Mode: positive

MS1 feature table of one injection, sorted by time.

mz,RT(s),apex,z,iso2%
112.519,818,4.3e1,-,-
556.493,819,1.1e1,-,-
137.963,820,1.6e1,-,-
153.953,820,1.6e1,-,-
137.973,820,1.3e1,-,-
101.008,821,1.1e1,-,-
110.527,821,8.2e0,-,-
512.498,822,7.6e0,-,-
139.988,823,7.3e1,-,-
140.996,823,5.4e1,-,-
108.964,823,8.1e0,-,-
101.073,824,3.8e1,-,-
166.006,824,1.6e1,-,-
563.541,824,8.1e0,-,-
101.512,825,1.6e1,-,-
111.522,825,8.1e1,-,-
673.587,825,1.0e1,-,-
113.970,826,1.4e1,-,-
110.019,826,5.4e1,-,-
145.960,826,3.8e1,-,-
566.564,827,2.1e1,-,-
110.516,828,9.1e0,-,-
113.016,828,5.1e1,-,-
112.517,828,4.3e1,-,-
113.968,828,1.8e1,-,-
399.327,829,2.3e1,-,-
632.586,829,9.8e0,-,-
172.990,829,7.4e0,-,-
592.547,829,1.3e1,-,-
126.975,829,1.1e1,-,-
100.020,830,1.6e1,-,-
282.906,830,9.1e0,-,-
442.439,830,7.1e0,-,-
165.993,830,2.9e1,-,-
176.976,830,6.1e0,-,-
185.983,831,1.3e1,-,-
452.428,832,1.8e1,-,-
153.974,832,1.5e1,-,-
149.992,832,1.2e1,-,-
113.014,832,5.1e1,-,-
141.969,833,7.0e1,-,-
139.990,833,5.7e1,-,-
636.594,833,1.2e1,-,-
536.520,834,2.1e1,-,-
606.593,834,1.9e1,-,-
100.006,834,1.1e1,-,-
502.447,834,1.1e1,-,-
582.588,835,1.2e1,-,-
139.993,835,6.4e1,-,-
111.630,835,4.8e0,-,-
143.963,836,7.1e1,-,-
140.997,836,4.8e1,-,-
140.940,836,1.1e1,-,-
114.014,837,1.3e1,-,-
480.424,837,9.2e0,-,-
145.953,837,2.5e1,-,-
138.972,837,1.1e1,-,-
221.992,837,8.8e0,-,-
746.571,838,6.1e0,-,-
100.015,838,2.5e1,-,-
140.949,838,1.0e1,-,-
112.517,839,5.0e1,-,-
158.960,839,3.4e1,-,-
492.445,839,2.1e1,-,-
153.963,839,2.0e1,-,-
644.612,839,1.3e1,-,-
508.484,839,9.3e0,-,-
137.962,840,1.6e1,-,-
618.566,840,8.4e0,-,-
224.992,841,2.8e1,-,-
165.977,841,2.0e1,-,-
158.968,841,3.6e1,-,-
582.622,842,1.6e1,-,-
608.578,842,1.3e1,-,-
186.982,843,8.8e1,-,-
140.995,843,5.3e1,-,-
113.018,843,4.8e1,-,-
615.564,843,5.1e0,-,-
100.007,844,1.4e1,-,-
494.435,844,1.0e1,-,-
691.662,845,8.8e0,-,-
172.977,845,8.2e0,-,-
142.988,846,2.6e1,-,-
592.550,846,1.6e1,-,-
464.383,846,1.4e1,-,-
180.982,846,8.8e0,-,-
143.965,846,7.2e1,-,-
646.598,846,1.4e1,-,-
506.519,846,1.3e1,-,-
113.015,847,5.0e1,-,-
490.457,847,1.4e1,-,-
113.964,847,2.0e1,-,-
751.524,848,1.7e1,-,-
570.613,848,6.1e0,-,-
620.618,849,2.1e1,-,-
282.916,849,1.9e1,-,-
138.981,849,1.0e1,-,-
518.461,849,9.7e0,-,-
490.480,849,1.1e1,-,-
568.620,849,1.1e1,-,-
535.526,851,1.0e1,-,-
102.095,851,8.0e0,-,-
139.989,852,5.9e1,-,-
468.504,852,1.0e1,-,-
660.599,852,1.3e1,-,-
646.600,853,1.6e1,-,-
624.626,853,1.9e1,-,-
156.993,853,1.4e1,-,-
674.660,853,1.3e1,-,-
453.423,853,1.1e1,-,-
110.522,853,1.0e1,-,-
282.905,854,1.5e1,-,-
140.999,854,5.1e1,-,-
552.544,854,3.4e1,-,-
563.512,855,1.3e1,-,-
110.018,855,5.6e1,-,-
113.017,855,5.0e1,-,-
496.467,855,2.1e1,-,-
183.960,856,2.5e1,-,-
560.503,856,1.6e1,-,-
101.071,856,5.3e1,-,-
609.602,857,1.1e1,-,-
144.996,858,1.7e1,-,-
145.955,858,3.0e1,-,-
256.924,858,1.9e1,-,-
114.014,859,1.6e1,-,-
139.988,859,7.4e1,-,-
590.576,859,3.2e1,-,-
158.966,859,2.5e1,-,-
592.566,860,2.7e1,-,-
505.429,860,9.0e0,-,-
443.340,860,4.3e1,-,-
619.418,860,1.5e1,-,-
528.481,860,1.1e1,-,-
112.519,862,5.2e1,-,-
610.596,862,2.1e1,-,-
100.015,862,2.0e1,-,-
140.958,862,1.5e1,-,-
620.545,862,1.3e1,-,-
572.482,862,9.1e0,-,-
139.992,862,5.7e1,-,-
113.014,862,4.1e1,-,-
595.593,863,1.7e1,-,-
111.522,864,9.0e1,-,-
140.995,864,5.6e1,-,-
143.963,864,7.1e1,-,-
354.926,864,1.5e1,-,-
115.969,865,1.3e1,-,-
483.483,865,1.6e1,-,-
100.023,865,1.2e1,-,-
646.616,866,2.0e1,-,-
480.445,867,3.5e1,-,-
468.451,867,3.0e1,-,-
144.979,867,2.5e1,-,-
114.019,867,1.5e1,-,-
101.008,867,9.0e0,-,-
113.963,869,1.1e1,-,-
577.540,869,2.2e1,-,-
243.880,870,3.4e1,-,-
634.612,870,3.3e1,-,-
582.573,870,3.2e1,-,-
525.524,870,1.3e1,-,-
180.979,870,8.1e0,-,-
622.609,870,2.9e1,-,-
454.433,871,3.4e1,-,-
589.564,872,1.7e1,-,-
718.707,872,1.1e1,-,-
186.982,872,8.4e1,-,-
478.431,872,2.4e1,-,-
154.965,873,3.2e1,-,-
648.619,873,2.9e1,-,-
476.410,873,2.1e1,-,-
464.388,873,1.5e1,-,-
241.875,873,2.1e1,-,-
538.535,874,3.4e1,-,-
498.478,874,2.8e1,-,-
354.957,874,1.3e1,-,-
243.885,875,3.6e1,-,-
554.543,875,3.4e1,-,-
548.500,875,3.1e1,-,-
144.983,875,2.4e1,-,-
467.412,875,1.5e1,-,-
110.020,875,5.2e1,-,-
562.516,875,3.6e1,-,-
532.469,875,3.4e1,-,-
518.447,876,3.2e1,-,-
102.089,876,1.4e1,-,-
115.974,876,1.2e1,-,-
143.962,876,6.9e1,-,-
141.960,876,4.3e1,-,-
145.956,877,2.5e1,-,-
572.485,877,1.3e1,-,-
495.488,877,1.9e1,-,-
658.603,877,1.6e1,-,-
186.980,878,8.5e1,-,-
483.459,878,1.5e1,-,-
493.484,878,1.1e1,-,-
139.987,878,6.2e1,-,-
546.494,878,3.7e1,-,-
528.459,878,1.2e1,-,-
143.965,879,7.4e1,-,-
256.266,879,2.2e1,-,-
591.551,879,1.9e1,-,-
101.506,879,1.2e1,-,-
606.592,879,4.8e1,-,-
506.454,879,4.2e1,-,-
622.616,879,3.7e1,-,-
154.970,879,3.0e1,-,-
676.677,879,1.6e1,-,-
553.536,880,2.1e1,-,-
621.612,880,2.0e1,-,-
115.968,880,1.2e1,-,-
592.593,881,4.1e1,-,-
662.642,881,3.0e1,-,-
625.655,882,1.6e1,-,-
467.421,882,1.1e1,-,-
564.544,882,5.9e1,-,-
530.446,883,3.0e1,-,-
146.985,883,1.2e1,-,-
540.541,884,4.2e1,-,-
158.966,884,2.6e1,-,-
590.555,884,4.5e1,-,-
524.517,885,4.9e1,-,-
482.476,886,6.2e1,-,-
635.643,887,2.0e1,-,-
498.485,887,3.0e1,-,-
535.463,887,2.5e1,-,-
101.005,887,8.1e0,-,-
580.579,888,6.7e1,-,-
506.464,888,5.2e1,-,-
110.021,888,5.0e1,-,-
534.502,889,6.1e1,-,-
113.017,889,5.4e1,-,-
564.525,889,5.0e1,-,-
282.284,890,5.2e1,-,-
601.516,891,1.6e1,-,-
114.014,891,1.3e1,-,-
494.471,891,7.8e1,-,-
593.568,891,3.2e1,-,-
241.881,892,3.2e1,-,-
670.638,892,2.6e1,-,-
688.667,892,2.1e1,-,-
607.589,892,3.5e1,-,-
633.625,892,2.9e1,-,-
546.511,893,6.8e1,-,-
651.597,893,1.6e1,-,-
622.620,893,5.1e1,-,-
672.604,893,2.2e1,-,-
564.548,894,8.6e1,-,-
562.522,894,6.5e1,-,-
491.447,894,1.2e1,-,-
145.962,894,4.1e1,-,-
137.970,894,1.5e1,-,-
256.887,894,1.3e1,-,-
644.608,895,3.3e1,-,-
722.706,895,1.3e1,-,-
196.002,895,1.3e1,-,-
484.474,895,5.1e1,-,-
586.500,895,2.6e1,-,-
662.631,896,4.8e1,-,-
558.494,896,4.3e1,-,-
521.489,896,3.5e1,-,-
704.654,896,2.4e1,-,-
594.589,897,6.9e1,-,-
144.985,897,4.8e1,-,-
523.487,897,3.4e1,-,-
519.434,897,1.7e1,-,-
492.455,898,5.0e1,-,-
542.558,898,3.3e1,-,-
665.676,898,2.8e1,-,-
224.989,899,3.5e1,-,-
468.446,899,4.6e1,-,-
647.410,899,2.0e1,-,-
537.508,900,3.3e1,-,-
115.965,900,1.9e1,-,-
575.534,900,3.2e1,-,-
552.552,901,8.8e1,-,-
525.524,901,4.4e1,-,-
579.536,901,3.4e1,-,-
146.980,901,2.7e1,-,-
545.455,901,2.4e1,-,-
469.434,901,1.6e1,-,-
534.501,902,8.9e1,-,-
243.887,902,5.4e1,-,-
114.018,902,3.2e1,-,-
617.644,902,1.3e1,-,-
158.963,902,2.6e1,-,-
532.469,903,6.8e1,-,-
144.986,903,6.7e1,-,-
101.510,903,3.8e1,-,-
581.572,904,4.9e1,-,-
595.586,904,3.5e1,-,-
597.603,904,2.7e1,-,-
113.961,904,2.5e1,-,-
113.519,904,2.3e1,-,-
496.483,905,8.0e1,-,-
520.484,905,7.9e1,-,-
692.688,905,3.5e1,-,-
519.444,905,2.6e1,-,-
188.975,905,2.6e1,-,-
684.615,905,2.3e1,-,-
111.279,905,2.1e1,-,-
100.011,906,6.1e1,-,-
511.487,906,4.0e1,-,-
158.953,906,1.9e1,-,-
111.781,906,1.3e1,-,-
568.573,906,7.0e1,-,-
604.576,906,6.4e1,-,-
616.559,906,5.0e1,-,-
614.567,906,5.0e1,-,-
224.981,906,4.1e1,-,-
185.991,906,2.6e1,-,-
256.902,906,2.5e1,-,-
698.653,906,1.7e1,-,-
644.607,907,4.6e1,-,-
142.993,907,3.9e1,-,-
526.530,907,7.8e1,-,-
620.600,907,7.7e1,-,-
615.565,908,3.5e1,-,-
670.585,908,2.1e1,-,-
498.503,908,6.0e1,-,-
496.474,909,8.9e1,-,-
470.463,909,4.0e1,-,-
662.705,909,3.0e1,-,-
636.625,909,7.1e1,-,-
111.280,910,2.6e1,-,-
676.670,910,5.2e1,-,-
623.584,910,3.8e1,-,-
109.521,910,1.9e1,-,-
195.994,910,1.7e1,-,-
622.629,911,9.2e1,-,-
574.528,911,8.8e1,-,-
145.963,911,5.8e1,-,-
555.550,911,5.1e1,-,-
284.913,911,5.1e1,-,-
561.517,911,6.1e1,-,-
544.478,911,5.2e1,-,-
138.982,911,1.5e1,-,-
560.512,912,9.0e1,-,-
496.494,912,8.6e1,-,-
101.507,912,3.2e1,-,-
553.541,912,6.4e1,-,-
442.451,913,2.5e1,-,-
636.639,913,9.0e1,-,-
484.479,913,6.4e1,-,-
631.603,913,3.6e1,-,-
100.014,914,6.9e1,-,-
640.580,914,4.1e1,-,-
114.019,914,3.7e1,-,-
101.011,914,3.2e1,-,-
486.497,914,2.6e1,-,-
571.491,914,2.0e1,-,-
535.497,915,4.6e1,-,-
110.520,915,1.9e1,-,-
101.524,915,1.6e1,-,-
512.505,915,8.3e1,-,-
494.468,916,7.7e1,-,-
616.573,916,7.6e1,-,-
183.964,916,3.5e1,-,-
516.458,916,2.3e1,-,-
648.638,916,7.8e1,-,-
632.596,916,7.3e1,-,-
468.447,916,5.3e1,-,-
154.980,916,2.9e1,-,-
704.696,917,3.2e1,-,-
698.638,917,2.5e1,-,-
673.713,917,1.7e1,-,-
532.496,918,7.3e1,-,-
533.469,918,3.4e1,-,-
644.595,918,6.0e1,-,-
593.571,918,5.1e1,-,-
527.540,918,3.8e1,-,-
579.554,919,5.9e1,-,-
602.563,919,9.1e1,-,-
574.523,919,8.3e1,-,-
556.540,919,5.0e1,-,-
497.485,919,4.4e1,-,-
114.013,919,2.6e1,-,-
532.486,920,7.8e1,-,-
630.603,920,7.6e1,-,-
355.283,920,1.8e1,-,-
142.992,920,4.6e1,-,-
113.970,920,2.6e1,-,-
681.671,920,2.6e1,-,-
638.658,921,6.9e1,-,-
569.563,921,5.0e1,-,-
183.962,921,3.1e1,-,-
559.456,921,2.7e1,-,-
115.971,921,2.5e1,-,-
520.478,921,9.1e1,-,-
565.555,922,7.3e1,-,-
629.577,922,3.3e1,-,-
496.481,923,9.0e1,-,-
458.475,923,2.7e1,-,-
507.509,923,2.7e1,-,-
677.658,923,3.1e1,-,-
687.684,923,3.0e1,-,-
154.978,923,2.5e1,-,-
595.598,924,6.7e1,-,-
145.962,924,6.0e1,-,-
